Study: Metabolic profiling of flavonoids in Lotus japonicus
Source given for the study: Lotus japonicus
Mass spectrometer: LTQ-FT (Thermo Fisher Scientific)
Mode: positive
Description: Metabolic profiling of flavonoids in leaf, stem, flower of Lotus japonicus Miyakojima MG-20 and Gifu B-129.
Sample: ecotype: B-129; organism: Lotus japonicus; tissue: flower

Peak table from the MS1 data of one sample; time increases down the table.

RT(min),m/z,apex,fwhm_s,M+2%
6.74,437.8836,6.9e3,15,-
6.80,810.3927,1.5e4,26,-
6.86,393.0975,1.9e4,18,-
6.92,474.1239,1.7e4,15,-
6.98,605.1240,1.7e4,18,-
6.98,266.2321,1.4e4,19,-
6.98,570.3217,1.4e4,28,-
7.05,550.8521,8.3e3,23,-
7.11,561.8287,1.0e4,21,-
7.11,378.0306,8.4e3,42,-
7.22,245.1149,5.3e3,26,-
7.27,287.1619,3.4e4,18,-
7.41,324.2382,2.1e4,17,-
7.41,201.1233,2.1e4,19,-
7.47,235.1804,1.8e4,37,-
7.54,611.2881,1.5e4,45,-
7.54,1102.6595,1.5e4,39,-
7.54,379.0387,1.3e4,97,-
7.54,829.8948,1.1e4,43,-
7.54,562.3326,1.1e4,36,-
7.54,570.8292,8.7e3,26,-
7.60,818.9831,3.6e4,26,33
7.60,360.1500,3.1e4,21,-
7.60,380.0324,2.4e4,180,-
7.60,376.0334,1.1e4,47,-
7.60,573.0972,9.9e3,32,-
7.60,379.8849,9.3e3,231,-
7.60,377.0416,9.1e3,52,-
7.60,610.2712,8.4e3,61,-
7.60,816.9614,7.7e3,23,-
7.60,284.9137,5.1e3,27,-
7.66,812.9914,2.0e4,26,-
7.72,1146.7550,1.7e4,45,-
7.72,561.8474,1.0e4,36,-
7.72,839.4086,9.5e3,34,-
7.72,550.8414,7.2e3,71,-
7.72,374.5618,5.6e3,53,-
7.78,609.2683,2.8e4,61,-
7.78,515.0923,2.0e4,81,-
7.78,294.2639,1.8e4,30,-
7.78,304.6409,1.7e4,184,-
7.78,499.1147,1.4e4,40,-
7.78,207.1591,9.2e3,33,-
7.78,810.8950,8.4e3,44,-
7.78,1118.6797,7.1e3,138,-
7.85,570.3285,2.6e4,77,-
7.85,561.8321,1.3e4,40,-
7.85,378.0305,1.1e4,26,-
7.85,829.3937,9.1e3,49,-
7.85,515.0833,5.5e3,44,-
7.91,365.1056,2.1e4,23,-
7.91,224.1856,7.0e3,37,-
7.91,380.0277,5.1e3,34,-
7.91,305.1415,4.3e3,55,-
7.91,382.0772,4.2e3,53,-
7.97,308.0909,1.8e4,15,-
7.97,746.3291,1.6e4,122,-
8.03,405.2117,6.5e3,70,-
8.03,811.3950,5.2e3,56,-
8.10,1126.6372,4.8e3,64,-
8.16,266.2326,2.5e4,38,-
8.16,379.8901,8.1e3,107,-
8.16,245.1149,6.0e3,38,-
8.16,364.2694,5.1e3,56,-
8.22,250.2093,8.2e3,104,-
8.22,383.0777,7.9e3,37,-
8.35,381.0746,1.4e4,41,-
8.35,1123.6016,4.0e3,48,-
8.41,569.8190,1.9e4,234,-
8.41,1119.6835,7.5e3,37,-
8.41,533.1027,7.1e3,44,-
8.47,1143.6616,1.1e4,78,-
8.47,366.2854,1.1e4,19,-
8.47,547.1189,9.0e3,25,-
8.47,531.1415,4.3e3,18,-
8.53,235.1805,1.2e4,41,-
8.53,1124.6064,5.7e3,33,-
8.59,688.1550,1.2e4,22,-
8.65,346.0470,8.9e3,33,-
8.71,570.3278,2.8e4,63,-
8.71,650.2075,6.9e3,14,-
8.71,1103.6591,6.4e3,22,-
8.71,570.8220,5.6e3,38,-
8.71,284.9125,4.4e3,59,-
8.83,235.1803,1.2e4,15,-
8.83,379.8822,9.3e3,130,-
8.83,613.3220,7.7e3,69,-
8.83,361.1536,4.1e3,33,-
8.89,1142.6600,3.3e4,208,-
8.89,287.1619,2.7e4,53,-
8.89,249.2037,8.9e3,39,-
8.96,204.0862,4.1e3,58,-
9.03,379.8869,7.4e3,116,-
9.10,277.0681,7.3e3,37,-
9.10,374.8917,5.8e3,155,-
9.10,360.1458,4.7e3,39,-
9.16,266.2326,2.5e4,74,-
9.16,380.2209,5.5e3,61,-
9.16,1119.6824,4.7e3,74,-
9.23,207.1591,8.3e3,28,-
